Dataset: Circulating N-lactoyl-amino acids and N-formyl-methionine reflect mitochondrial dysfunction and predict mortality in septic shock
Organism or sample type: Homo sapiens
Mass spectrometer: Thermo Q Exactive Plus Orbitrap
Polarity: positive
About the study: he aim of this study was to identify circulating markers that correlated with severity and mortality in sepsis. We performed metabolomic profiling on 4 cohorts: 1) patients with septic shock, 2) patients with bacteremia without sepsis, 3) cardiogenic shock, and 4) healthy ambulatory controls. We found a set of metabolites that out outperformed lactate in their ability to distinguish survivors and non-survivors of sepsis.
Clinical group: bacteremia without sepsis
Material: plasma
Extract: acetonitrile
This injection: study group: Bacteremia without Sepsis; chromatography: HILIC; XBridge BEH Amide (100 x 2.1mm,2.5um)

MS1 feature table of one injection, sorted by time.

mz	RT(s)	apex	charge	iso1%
675.322	256	2.9e4	-	-
176.029	257	6.1e5	-	-
115.087	257	4.5e5	-	-
273.048	257	3.8e5	-	-
181.046	257	1.5e5	-	-
132.066	257	1.5e5	-	-
132.118	257	1.4e5	-	-
237.061	257	1.1e5	-	-
103.050	257	8.0e4	-	-
233.988	257	7.6e4	-	-
355.263	257	6.6e4	-	-
371.032	257	6.6e4	-	-
295.114	257	5.7e4	-	-
201.066	257	5.3e4	-	-
403.189	257	5.0e4	-	-
97.076	257	4.8e4	-	-
93.065	257	4.5e4	-	-
299.086	257	4.0e4	-	-
286.114	257	4.0e4	-	-
123.084	257	3.3e4	-	-
150.027	257	3.1e4	-	-
277.104	259	5.8e5	1	16
187.058	259	4.1e5	-	-
283.032	259	2.6e5	1	10
230.139	259	1.6e5	-	-
90.055	259	1.4e5	-	-
293.078	259	1.1e5	-	-
237.112	259	1.0e5	-	-
195.102	259	6.2e4	-	-
378.079	259	4.8e4	-	-
303.112	259	4.7e4	-	-
192.102	259	4.7e4	-	-
173.092	259	3.5e4	-	-
253.128	260	7.4e5	1	11
270.154	260	6.2e5	1	9
289.040	260	3.2e5	1	12
275.110	260	2.2e5	-	-
209.056	260	8.0e4	-	-
533.110	260	5.3e4	-	-
305.014	260	5.0e4	-	-
223.107	260	4.9e4	-	-
265.043	260	3.5e4	-	-
224.100	260	3.2e4	-	-
346.999	260	3.0e4	-	-
263.139	261	1.8e5	-	-
245.077	261	1.8e5	-	-
96.081	261	1.4e5	-	-
473.063	261	1.2e5	-	-
546.254	261	6.6e4	-	-
200.139	261	4.8e4	-	-
203.116	261	4.6e4	-	-
71.060	261	4.2e4	-	-
258.074	262	4.8e5	1	11
88.076	262	4.4e5	-	-
264.082	262	2.0e5	-	-
278.171	262	1.0e5	-	-
597.363	262	8.5e4	-	-
184.097	262	7.6e4	-	-
215.064	262	7.5e4	-	-
495.045	262	6.5e4	-	-
400.269	262	6.1e4	-	-
322.040	262	5.7e4	-	-
168.077	262	5.5e4	-	-
344.911	262	4.6e4	-	-
551.209	262	3.9e4	-	-
119.126	262	3.1e4	-	-
209.102	263	8.6e5	1	9
231.084	263	5.0e5	-	-
268.090	263	4.0e5	1	10
159.113	263	2.7e5	-	-
637.355	263	2.1e5	1	40
632.400	263	2.0e5	1	34
615.373	263	1.6e5	1	33
403.320	263	1.5e5	-	-
304.161	263	1.5e5	-	-
226.128	263	1.5e5	-	-
163.096	263	1.3e5	-	-
385.310	263	1.2e5	1	30
659.337	263	1.2e5	1	28
413.017	263	1.1e5	-	-
135.044	263	4.3e4	-	-
561.341	263	3.4e4	-	-
346.908	263	3.3e4	-	-
80.049	265	5.1e5	-	-
165.013	265	3.0e5	-	-
100.076	265	2.7e5	-	-
152.071	265	1.7e5	-	-
292.174	265	1.5e5	-	-
228.994	265	1.4e5	-	-
746.467	265	1.2e5	1	37
284.064	265	9.9e4	-	-
237.087	265	9.8e4	-	-
234.087	265	8.4e4	-	-
134.118	265	8.3e4	-	-
279.134	265	7.4e4	-	-
200.092	265	5.6e4	-	-
604.312	265	5.3e4	-	-
382.071	265	4.3e4	-	-
344.158	265	3.6e4	-	-
234.133	265	3.5e4	-	-
124.076	265	3.0e4	-	-
221.092	266	5.4e5	-	-
171.113	266	1.7e5	-	-
243.074	266	1.5e5	-	-
319.165	266	1.3e5	-	-
182.081	266	1.2e5	-	-
234.024	266	9.1e4	-	-
274.165	266	8.0e4	-	-
115.075	266	6.5e4	-	-
173.128	266	6.2e4	-	-
158.081	266	5.2e4	-	-
259.069	266	4.3e4	-	-
197.079	266	3.3e4	-	-
97.065	266	3.1e4	-	-
176.066	267	8.0e5	-	-
221.045	267	5.5e5	-	-
152.068	267	5.4e5	1	7
199.063	267	5.1e5	-	-
174.050	267	4.2e5	-	-
337.175	267	2.5e5	1	18
87.093	267	1.5e5	-	-
156.065	267	1.2e5	-	-
220.108	267	1.1e5	-	-
168.042	267	9.6e4	-	-
164.071	267	8.7e4	-	-
275.123	267	7.7e4	-	-
297.106	267	7.7e4	-	-
808.582	267	6.6e4	-	-
483.260	267	5.7e4	-	-
192.039	267	5.4e4	-	-
237.019	267	5.4e4	-	-
188.128	267	4.9e4	-	-
348.238	267	4.8e4	-	-
265.056	267	4.8e4	-	-
85.078	267	4.5e4	-	-
291.983	267	4.4e4	-	-
175.086	267	4.4e4	-	-
195.121	267	3.8e4	-	-
289.967	267	3.8e4	-	-
70.065	267	3.7e4	-	-
675.320	267	3.4e4	-	-
329.142	267	3.2e4	-	-
232.009	267	3.0e4	-	-
673.306	267	2.9e4	-	-
172.097	268	2.4e5	-	-
82.065	268	1.6e5	-	-
82.945	268	1.5e5	-	-
353.191	268	1.4e5	-	-
654.227	268	5.7e4	-	-
74.023	268	4.8e4	-	-
324.080	268	4.7e4	-	-
622.327	268	4.2e4	-	-
236.021	268	4.2e4	-	-
840.363	268	3.8e4	-	-
185.128	268	3.2e4	-	-
88.076	270	5.2e5	1	6
80.948	270	4.0e5	-	-
206.040	270	3.8e5	-	-
186.112	270	1.7e5	-	-
192.123	270	1.2e5	-	-
96.922	270	9.8e4	-	-
162.112	270	9.5e4	-	-
120.066	270	8.8e4	-	-
351.176	270	6.3e4	-	-
189.123	270	6.2e4	-	-
89.071	270	5.1e4	-	-
117.102	270	4.7e4	-	-
585.269	270	3.9e4	-	-
260.053	271	9.2e5	1	9
175.058	271	6.6e5	-	-
122.081	271	6.0e5	-	-
222.097	271	4.5e5	-	-
186.076	271	3.8e5	1	8
128.071	271	3.1e5	-	-
162.076	271	1.9e5	-	-
129.102	271	1.7e5	-	-
230.139	271	1.4e5	-	-
184.058	271	1.2e5	-	-
120.102	271	1.2e5	-	-
126.055	271	1.2e5	-	-
165.076	271	1.2e5	-	-
147.022	271	1.1e5	-	-
302.037	271	9.2e4	-	-
99.067	271	8.2e4	-	-
578.301	271	8.0e4	-	-
160.097	271	7.7e4	-	-
128.107	271	7.3e4	-	-
229.154	271	6.6e4	-	-
73.076	271	6.0e4	-	-
348.052	271	3.7e4	-	-
288.087	271	3.7e4	-	-
117.066	271	3.6e4	-	-
172.071	271	3.3e4	-	-
132.065	272	8.2e5	-	-
158.117	272	8.2e5	1	8
262.038	272	4.5e5	1	10
204.044	272	4.4e5	-	-
154.047	272	3.9e5	-	-
187.058	272	3.8e5	-	-
87.063	272	3.0e5	-	-
